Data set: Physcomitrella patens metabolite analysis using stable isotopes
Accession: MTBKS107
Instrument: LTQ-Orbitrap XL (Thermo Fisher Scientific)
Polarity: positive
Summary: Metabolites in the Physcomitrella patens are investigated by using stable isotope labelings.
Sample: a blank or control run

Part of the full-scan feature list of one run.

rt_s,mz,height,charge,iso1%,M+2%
3155,684.504,1.1e4,-,-,-
3155,558.364,1.1e4,-,-,-
3155,472.275,1.1e4,-,-,-
3155,648.395,1.1e4,-,-,-
3155,420.296,1.1e4,-,-,-
3155,604.333,1.1e4,-,-,-
3155,188.636,1.1e4,-,-,-
3155,512.395,1.1e4,-,-,-
3155,442.265,1.1e4,-,-,-
3155,602.354,1.0e4,-,-,-
3155,584.525,1.0e4,-,-,-
3155,688.536,1.0e4,-,-,-
3155,670.562,1.0e4,-,-,-
3155,650.375,1.0e4,-,-,-
3155,560.307,1.0e4,-,-,-
3155,364.197,1.0e4,-,-,-
3155,546.291,1.0e4,-,-,-
3155,628.442,1.0e4,-,-,-
3155,634.416,1.0e4,-,-,-
3155,428.374,1.0e4,-,-,-
3155,530.296,1.0e4,-,-,-
3155,1100.339,9.9e3,-,-,-
3155,756.599,9.9e3,-,-,-
3155,1147.328,9.8e3,-,-,-
3155,596.489,9.8e3,-,-,-
3155,568.457,9.8e3,-,-,-
3155,612.556,9.6e3,-,-,-
3155,646.453,8.8e3,-,-,-
3155,500.322,8.6e3,-,-,-
3155,646.489,8.6e3,-,-,-
3155,558.327,8.6e3,-,-,-
3155,760.557,8.5e3,-,-,-
3155,638.375,8.3e3,-,-,-
3155,730.510,8.3e3,-,-,-
3155,618.494,8.2e3,-,-,-
3155,528.353,8.2e3,-,-,-
3155,676.427,8.2e3,-,-,-
3155,406.207,7.9e3,-,-,-
3157,558.473,1.4e4,-,-,-
3157,528.245,1.4e4,-,-,-
3157,570.437,1.4e4,-,-,-
3157,574.468,1.3e4,-,-,-
3157,660.505,1.3e4,-,-,-
3157,686.520,1.3e4,-,-,-
3157,572.380,1.3e4,-,-,-
3157,530.332,1.2e4,-,-,-
3157,416.228,1.1e4,-,-,-
3157,618.458,1.1e4,-,-,-
3157,500.358,1.1e4,-,-,-
3157,712.609,1.1e4,-,-,-
3157,556.494,1.1e4,-,-,-
3157,730.547,1.1e4,-,-,-
3157,426.233,1.1e4,-,-,-
3157,588.484,1.1e4,-,-,-
3157,698.557,1.1e4,-,-,-
3157,744.562,1.1e4,-,-,-
3157,540.426,1.1e4,-,-,-
3157,416.301,1.1e4,-,-,-
3157,444.405,1.1e4,-,-,-
3157,656.473,1.0e4,-,-,-
3157,188.632,9.9e3,-,-,-
3157,188.624,9.9e3,-,-,-
3157,526.322,9.8e3,-,-,-
3157,682.598,9.7e3,-,-,-
3157,188.626,9.7e3,-,-,-
3157,612.447,9.6e3,-,-,-
3157,188.626,9.6e3,-,-,-
3157,188.641,9.3e3,-,-,-
3157,568.530,9.2e3,-,-,-
3157,372.238,9.1e3,-,-,-
3157,188.621,9.0e3,-,-,-
3157,618.349,8.2e3,-,-,-
3157,548.379,8.2e3,-,-,-
3157,696.577,7.8e3,-,-,-
3157,542.369,7.4e3,-,-,-
3157,188.616,6.9e3,-,-,-
3160,742.583,1.0e4,-,-,-
3160,664.390,1.0e4,-,-,-
3160,352.197,9.6e3,-,-,-
3160,844.615,8.9e3,-,-,-
3160,546.437,8.8e3,-,-,-
3160,576.411,8.3e3,-,-,-
3160,632.474,7.9e3,-,-,-
3160,598.541,7.7e3,-,-,-
3165,516.353,1.2e4,-,-,-
3165,438.379,1.0e4,-,-,-
3165,714.588,1.0e4,-,-,-
3165,562.395,7.2e3,-,-,-
3168,475.353,1.1e4,-,-,-
3168,348.238,7.1e3,-,-,-
3171,279.159,9.7e3,-,-,-
3173,429.240,1.2e4,-,-,-
3173,149.023,1.2e4,-,-,-
3173,654.576,9.7e3,-,-,-
3176,622.380,9.0e3,-,-,-
3176,422.327,8.0e3,-,-,-
3179,498.291,1.0e4,-,-,-
3179,386.254,8.7e3,-,-,-
3179,486.452,8.2e3,-,-,-
3179,668.610,8.2e3,-,-,-
